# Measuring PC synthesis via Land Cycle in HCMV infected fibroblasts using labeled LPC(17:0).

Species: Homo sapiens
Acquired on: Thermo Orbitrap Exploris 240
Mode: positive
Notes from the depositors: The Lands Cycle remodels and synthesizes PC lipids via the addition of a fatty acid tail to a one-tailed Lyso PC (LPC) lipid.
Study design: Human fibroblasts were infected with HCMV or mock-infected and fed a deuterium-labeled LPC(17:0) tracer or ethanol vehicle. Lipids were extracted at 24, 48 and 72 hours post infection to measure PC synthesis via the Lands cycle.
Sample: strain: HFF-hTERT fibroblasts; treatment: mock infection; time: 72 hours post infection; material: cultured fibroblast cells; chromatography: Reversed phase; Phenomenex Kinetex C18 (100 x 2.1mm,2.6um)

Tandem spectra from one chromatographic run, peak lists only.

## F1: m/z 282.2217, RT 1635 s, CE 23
(74.9464,9), (94.1016,8), (100.8622,8), (116.9551,9), (221.9455,9),
(238.9805,9), (260.1007,8), (282.2217,100)

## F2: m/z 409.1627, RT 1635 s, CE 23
(55.9133,8), (118.8421,8), (129.1211,9), (137.1807,7), (140.9158,10),
(245.7828,8), (256.7173,7), (318.7923,10), (409.1612,100)

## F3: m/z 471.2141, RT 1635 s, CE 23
(67.0082,6), (81.0869,6), (301.2558,7), (316.0459,7), (405.3208,8),
(471.2142,100)

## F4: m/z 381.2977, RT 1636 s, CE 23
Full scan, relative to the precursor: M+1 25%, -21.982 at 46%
(88.9783,1), (123.8781,1), (139.9943,1), (175.1904,1), (193.8994,1),
(258.2245,1), (294.1834,1), (297.2220,1), (300.8670,1), (339.2935,1),
(381.2974,100)

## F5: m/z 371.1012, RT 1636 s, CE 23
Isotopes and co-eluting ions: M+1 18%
(56.0009,25), (61.9852,21), (110.1135,22), (225.0111,23), (285.0097,40),
(355.0698,100)

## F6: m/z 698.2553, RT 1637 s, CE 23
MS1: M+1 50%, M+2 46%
(80.9477,39), (221.0850,79), (239.0952,63), (295.1028,86), (369.1212,100),
(608.3646,41)

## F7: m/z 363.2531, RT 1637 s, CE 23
(106.0294,94), (158.0082,77), (233.0540,100)

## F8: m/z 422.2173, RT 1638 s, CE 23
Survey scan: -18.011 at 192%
(66.0111,83), (103.9949,85), (126.8519,91), (136.9655,85), (143.8816,97),
(193.1582,85), (198.0580,100), (224.9066,93), (235.8263,82), (351.3982,88)

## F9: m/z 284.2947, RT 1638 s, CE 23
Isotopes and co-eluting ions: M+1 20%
(284.2946,100)

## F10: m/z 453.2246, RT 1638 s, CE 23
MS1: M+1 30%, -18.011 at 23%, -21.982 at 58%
(93.0324,9), (100.9477,10), (178.0610,8), (199.1393,9), (285.0480,8),
(434.9476,8), (453.2239,100)

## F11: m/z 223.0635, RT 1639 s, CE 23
(50.9522,10), (53.0837,10), (74.9648,10), (102.9473,9), (148.0526,10),
(165.7919,9), (182.1618,8), (223.0635,100)

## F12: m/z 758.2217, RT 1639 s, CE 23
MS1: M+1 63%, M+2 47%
(149.0451,11), (167.0558,11), (168.0931,3), (184.0735,12), (185.9307,4),
(221.0841,15), (225.0435,10), (239.0946,18), (260.0451,4), (281.0509,28),
(295.1038,6), (299.0617,100), (341.0190,9), (355.0701,38), (359.0285,24),
(382.9841,3), (415.0367,37), (429.0883,53), (442.5323,3), (453.2653,3),
(475.0041,4), (500.1866,4), (503.1078,44), (627.4479,3), (646.0749,3),
(758.2170,7)

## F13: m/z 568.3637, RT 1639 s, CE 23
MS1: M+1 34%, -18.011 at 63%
(88.0612,71), (143.1700,78), (182.8749,100), (287.7350,88), (298.2965,93),
(473.6676,79)

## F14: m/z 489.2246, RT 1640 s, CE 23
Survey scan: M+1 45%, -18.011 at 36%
(72.0722,2), (80.9481,3), (102.0845,2), (141.1524,2), (202.0657,4),
(206.0311,2), (225.8284,2), (377.1888,3), (400.9865,3), (433.2493,4),
(489.2255,100)

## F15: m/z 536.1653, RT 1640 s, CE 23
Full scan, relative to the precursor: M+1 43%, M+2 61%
(69.9723,21), (92.9425,21), (110.0929,22), (119.8553,24), (134.8957,22),
(149.0450,28), (159.9059,23), (175.9391,20), (209.2346,22), (221.0831,24),
(223.0638,27), (224.2789,25), (281.0515,22), (299.0620,100), (404.0791,20),
(415.0373,27), (492.3401,21), (503.1066,44)

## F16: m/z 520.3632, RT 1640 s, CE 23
(86.9979,99), (94.0814,81), (137.8568,100), (173.0364,88), (247.1806,82),
(398.6673,80), (419.6844,81)

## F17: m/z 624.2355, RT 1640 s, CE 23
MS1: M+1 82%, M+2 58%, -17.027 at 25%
(81.9151,71), (94.0447,71), (159.0458,74), (213.7656,75), (239.0956,98),
(292.9806,100), (352.6743,79), (396.4731,79), (406.9113,97), (517.1942,84)

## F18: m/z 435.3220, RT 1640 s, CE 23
(108.9983,91), (160.9058,86), (215.1627,100), (236.2321,88), (246.8470,91),
(278.1054,90)

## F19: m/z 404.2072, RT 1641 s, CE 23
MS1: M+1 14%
(89.8614,87), (178.0902,98), (243.0518,85), (309.2298,98), (367.7546,100)

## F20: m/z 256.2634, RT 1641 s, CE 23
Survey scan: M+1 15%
(256.2634,100)

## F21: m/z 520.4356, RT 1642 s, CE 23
(131.1570,92), (194.8229,97), (205.1335,100), (269.0657,85), (392.9438,83),
(469.8645,87)

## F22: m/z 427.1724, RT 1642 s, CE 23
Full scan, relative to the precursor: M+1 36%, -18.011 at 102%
(78.0885,6), (140.0988,5), (200.1147,5), (202.0883,6), (203.8004,6),
(327.8944,5), (427.1725,100)

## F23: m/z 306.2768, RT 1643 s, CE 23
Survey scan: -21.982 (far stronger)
(52.9972,17), (73.0422,17), (88.9782,18), (275.9118,17), (306.2758,100)

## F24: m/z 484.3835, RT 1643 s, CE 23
(59.9235,72), (68.8924,62), (113.9736,68), (133.0859,100), (300.1006,63),
(310.3784,60), (351.0454,67), (467.3529,74)

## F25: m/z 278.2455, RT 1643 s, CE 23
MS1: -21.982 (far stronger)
(136.9629,17), (147.1543,23), (149.0233,86), (167.0345,26), (203.0712,21),
(212.2327,21), (225.0029,21), (278.2454,100)

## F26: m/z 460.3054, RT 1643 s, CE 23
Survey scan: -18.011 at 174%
(53.0023,42), (91.0239,48), (120.0728,48), (202.0656,100), (226.0854,47),
(325.0932,50), (385.1167,48)

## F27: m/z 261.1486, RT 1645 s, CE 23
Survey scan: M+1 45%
(55.9491,90), (70.9633,76), (74.0969,80), (81.9067,67), (105.1031,80),
(195.8096,79), (219.8177,100), (253.2977,79)

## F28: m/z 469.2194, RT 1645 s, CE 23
(65.0484,8), (85.0767,7), (135.1476,8), (150.1531,7), (181.0318,10),
(418.3810,8), (447.0167,7), (469.2203,100)

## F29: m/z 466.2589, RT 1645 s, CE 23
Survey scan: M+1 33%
(57.9990,93), (62.9094,100), (73.9127,95), (80.0901,84), (213.8645,87),
(229.8836,83), (353.8709,83)

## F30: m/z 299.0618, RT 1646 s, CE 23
(225.1270,100), (283.1731,22), (299.0610,47)

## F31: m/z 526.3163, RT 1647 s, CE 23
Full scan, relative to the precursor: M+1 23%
(60.0329,83), (83.0195,96), (97.8548,85), (102.9138,81), (158.1601,100),
(194.0834,76), (301.8206,75), (319.7889,72)

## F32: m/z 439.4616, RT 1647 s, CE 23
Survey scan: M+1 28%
(55.9768,100), (58.9029,89), (352.1068,90)

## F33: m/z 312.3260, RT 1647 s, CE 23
(96.0937,4), (207.7899,4), (312.3260,100)

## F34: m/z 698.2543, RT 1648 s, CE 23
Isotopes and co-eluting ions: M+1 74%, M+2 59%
(125.8315,38), (162.1370,41), (221.0847,80), (239.0948,70), (295.1033,100),
(299.0614,49), (369.1222,50), (375.2430,40), (464.7226,43)

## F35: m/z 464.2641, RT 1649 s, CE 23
(59.0044,67), (59.0546,63), (70.8999,70), (138.0079,60), (142.0833,65),
(156.1487,73), (289.0459,100), (429.1519,67)

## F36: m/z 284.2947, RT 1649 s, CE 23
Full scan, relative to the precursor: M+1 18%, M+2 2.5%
(284.2945,100)

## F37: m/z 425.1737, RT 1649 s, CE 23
(65.8953,8), (178.0743,8), (425.1742,100)

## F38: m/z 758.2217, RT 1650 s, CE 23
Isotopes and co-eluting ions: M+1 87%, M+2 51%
(95.1201,3), (107.9672,3), (128.9586,3), (143.8521,3), (149.0454,7),
(167.0558,11), (184.0737,5), (221.0846,13), (223.0641,3), (225.0432,7),
(239.0949,20), (281.0512,29), (295.1037,10), (299.0616,100), (341.0182,9),
(355.0695,35), (359.0284,32), (369.1216,4), (415.0362,30), (429.0880,57),
(503.1066,51), (559.0118,3), (758.2232,5)

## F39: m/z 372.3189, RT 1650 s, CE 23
(52.9276,51), (58.0395,53), (103.8793,54), (117.0568,53), (134.1172,67),
(287.7335,50), (356.0699,100)

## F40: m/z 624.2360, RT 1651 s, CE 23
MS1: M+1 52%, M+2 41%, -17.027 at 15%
(66.9461,59), (129.1744,57), (221.0842,84), (261.7145,57), (295.1024,100),
(304.7150,51), (334.2556,54)
